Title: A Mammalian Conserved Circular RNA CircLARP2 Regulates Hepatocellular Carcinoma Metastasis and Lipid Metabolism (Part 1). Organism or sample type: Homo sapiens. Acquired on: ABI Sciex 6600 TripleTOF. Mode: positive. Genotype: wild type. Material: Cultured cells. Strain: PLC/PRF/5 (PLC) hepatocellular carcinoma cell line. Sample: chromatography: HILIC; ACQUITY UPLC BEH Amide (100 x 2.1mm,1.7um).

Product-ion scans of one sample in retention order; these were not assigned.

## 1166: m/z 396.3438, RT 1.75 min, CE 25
**+++ (25-100%)** 396.344

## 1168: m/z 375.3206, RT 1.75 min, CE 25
**+++ (25-100%)** 313.329
**++ (5-25%)** 312.325, 357.355

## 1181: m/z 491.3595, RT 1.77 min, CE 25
**+++ (25-100%)** 184.073, 351.111
**++ (5-25%)** 333.100, 335.116, 353.127, 374.127
**+ (0-5%)** 84.911, 86.097, 203.095, 491.360

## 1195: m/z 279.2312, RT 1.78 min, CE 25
**+++ (25-100%)** 149.023
**++ (5-25%)** 167.034, 279.231
**+ (0-5%)** 80.948

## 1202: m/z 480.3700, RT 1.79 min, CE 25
**+++ (25-100%)** 75.100, 90.977, 104.107, 133.085, 184.074, 252.291, 262.924, 282.905

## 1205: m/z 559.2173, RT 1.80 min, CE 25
**+++ (25-100%)** 429.260
**++ (5-25%)** 513.212
**+ (0-5%)** 75.100, 255.087, 301.140, 317.134, 385.091, 499.176

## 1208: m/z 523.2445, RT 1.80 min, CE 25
**+++ (25-100%)** 184.073, 523.245
**++ (5-25%)** 185.077
**+ (0-5%)** 86.097

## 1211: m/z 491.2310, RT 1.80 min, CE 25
**+++ (25-100%)** 184.073, 351.111, 491.230
**++ (5-25%)** 203.095, 333.101, 335.116, 353.126, 374.127
**+ (0-5%)** 84.912, 221.106, 222.990, 241.002, 369.120, 393.158, 463.234

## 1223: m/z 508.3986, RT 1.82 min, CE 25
**+++ (25-100%)** 102.128, 104.107, 184.073
**++ (5-25%)** 490.328

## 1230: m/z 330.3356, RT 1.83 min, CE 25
**+++ (25-100%)** 330.336
**+ (0-5%)** 312.325

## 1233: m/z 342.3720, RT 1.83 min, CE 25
**+++ (25-100%)** 342.372
**++ (5-25%)** 85.029
**+ (0-5%)** 86.032, 282.279, 301.140

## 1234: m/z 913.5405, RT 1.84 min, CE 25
**+++ (25-100%)** 507.271
**++ (5-25%)** 429.260
**+ (0-5%)** 104.107

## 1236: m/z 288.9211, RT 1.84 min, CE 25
**+++ (25-100%)** 90.977, 220.934

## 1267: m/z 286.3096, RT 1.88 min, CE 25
**+++ (25-100%)** 286.310
**+ (0-5%)** 251.200, 268.299, 269.211

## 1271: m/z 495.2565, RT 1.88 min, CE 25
**+++ (25-100%)** 227.063
**++ (5-25%)** 88.112, 184.073, 211.135, 269.110, 495.253
**+ (0-5%)** 89.060, 104.107, 133.086, 439.202

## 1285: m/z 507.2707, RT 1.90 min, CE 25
**+++ (25-100%)** 507.271
**+ (0-5%)** 359.181

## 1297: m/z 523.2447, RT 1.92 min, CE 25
**+++ (25-100%)** 104.107, 184.073
**++ (5-25%)** 105.111, 185.076, 505.347, 523.245
**+ (0-5%)** 86.097

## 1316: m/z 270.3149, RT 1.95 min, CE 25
**+++ (25-100%)** 270.315
**+ (0-5%)** 252.203

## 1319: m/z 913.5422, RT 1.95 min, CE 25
**+++ (25-100%)** 429.260, 507.271
**++ (5-25%)** 104.107
**+ (0-5%)** 301.141

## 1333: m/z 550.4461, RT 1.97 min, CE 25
**+++ (25-100%)** 184.073
**++ (5-25%)** 550.446
**+ (0-5%)** 86.097

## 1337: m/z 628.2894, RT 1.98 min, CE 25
**+++ (25-100%)** 203.008, 262.081, 525.189
**++ (5-25%)** 290.007, 526.258, 560.302, 587.158, 628.289
**+ (0-5%)** 86.096, 104.107, 206.054, 248.944, 300.937, 308.017, 346.033, 364.042, 430.260, 467.182, 479.182, 582.290

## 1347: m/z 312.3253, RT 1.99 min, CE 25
**+++ (25-100%)** 312.325
**+ (0-5%)** 294.315

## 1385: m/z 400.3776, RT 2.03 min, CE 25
**+++ (25-100%)** 85.029, 338.341
**++ (5-25%)** 239.236, 341.268
**+ (0-5%)** 88.076, 144.102, 382.369

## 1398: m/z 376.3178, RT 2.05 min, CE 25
**+++ (25-100%)** 376.318
**+ (0-5%)** 90.977

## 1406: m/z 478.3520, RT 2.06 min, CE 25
**+++ (25-100%)** 86.097, 90.977, 142.962, 184.073, 194.934, 215.912, 262.923, 419.254, 435.235, 437.197

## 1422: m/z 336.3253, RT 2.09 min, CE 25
**+++ (25-100%)** 81.070, 95.086, 109.101, 301.288, 319.299, 336.328
**++ (5-25%)** 83.086, 85.102, 89.060, 90.977, 93.070, 97.101, 100.076, 107.086, 111.080, 111.117, 114.091, 119.086, 121.101, 123.117, 125.096, 128.107, 133.101, 135.117, 137.132, 142.122, 147.117, 149.132, 151.096, 151.148, 161.132, 163.147, 175.148, 189.164, 221.226, 235.240

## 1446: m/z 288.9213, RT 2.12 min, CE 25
**+++ (25-100%)** 90.977, 220.934

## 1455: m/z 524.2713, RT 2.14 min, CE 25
**+++ (25-100%)** 104.107, 184.073, 463.219, 524.270
**++ (5-25%)** 105.110, 167.979, 185.077, 186.077, 506.351
**+ (0-5%)** 86.097, 185.990, 481.229

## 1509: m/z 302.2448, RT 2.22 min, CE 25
**+++ (25-100%)** 302.245
**+ (0-5%)** 284.294

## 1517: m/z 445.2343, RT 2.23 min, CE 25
**+++ (25-100%)** 445.240
**++ (5-25%)** 90.977
**+ (0-5%)** 80.948, 91.055, 119.844, 175.049, 214.917, 220.936, 232.928, 250.937, 301.814, 308.916, 359.031

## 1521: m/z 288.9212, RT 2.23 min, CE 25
**+++ (25-100%)** 90.977, 220.934

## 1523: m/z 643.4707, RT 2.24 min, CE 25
**+++ (25-100%)** 364.215
**++ (5-25%)** 318.209, 336.220
**+ (0-5%)** 405.241, 575.169

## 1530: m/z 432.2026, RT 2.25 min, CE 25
**+++ (25-100%)** 302.245
**++ (5-25%)** 226.146
**+ (0-5%)** 89.060, 90.977, 133.086, 319.141, 320.144, 336.221

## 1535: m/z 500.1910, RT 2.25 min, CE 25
**+++ (25-100%)** 90.977, 220.934, 302.245
**++ (5-25%)** 133.102, 427.156, 439.184, 454.187
**+ (0-5%)** 80.949, 91.054, 134.105, 153.962, 158.965, 238.945, 282.909, 358.298, 359.974

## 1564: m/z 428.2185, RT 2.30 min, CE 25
**+++ (25-100%)** 116.053, 172.115, 428.214
**++ (5-25%)** 90.977, 362.257, 385.164
**+ (0-5%)** 80.948, 85.028, 220.933, 288.920, 302.140, 316.122, 353.188, 372.153, 386.168, 386.244

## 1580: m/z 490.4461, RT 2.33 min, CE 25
**+++ (25-100%)** 490.445
**++ (5-25%)** 227.063, 384.382, 428.408, 447.247
**+ (0-5%)** 80.948, 90.977, 98.933, 133.019, 220.935, 222.988, 228.067, 240.999, 252.269, 256.263, 301.082, 302.244, 322.226, 323.229, 327.287, 351.114, 369.209, 370.213, 401.115, 419.991, 422.802, 426.070, 429.241

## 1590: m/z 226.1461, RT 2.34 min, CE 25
**+++ (25-100%)** 211.123, 226.146
**++ (5-25%)** 90.977, 161.969
**+ (0-5%)** 114.956, 117.980, 140.996, 143.958, 158.964, 179.980, 180.175, 183.091, 184.985

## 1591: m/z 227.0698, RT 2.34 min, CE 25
**+++ (25-100%)** 84.960, 90.977
**++ (5-25%)** 125.986, 143.997, 158.964, 163.027, 169.088, 184.099, 212.126
**+ (0-5%)** 97.101, 102.970, 125.096, 145.017, 150.024, 162.007, 167.013, 186.043, 189.112, 191.106, 194.084

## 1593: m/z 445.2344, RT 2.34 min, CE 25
**+++ (25-100%)** 90.977, 445.233
**++ (5-25%)** 80.948, 158.964, 220.934, 232.929, 308.917, 359.030
**+ (0-5%)** 139.114, 167.055, 172.116, 194.935, 226.952, 250.937, 288.921, 308.292, 314.925, 317.137, 376.907, 427.280

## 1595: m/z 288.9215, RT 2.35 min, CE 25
**+++ (25-100%)** 90.977, 220.934
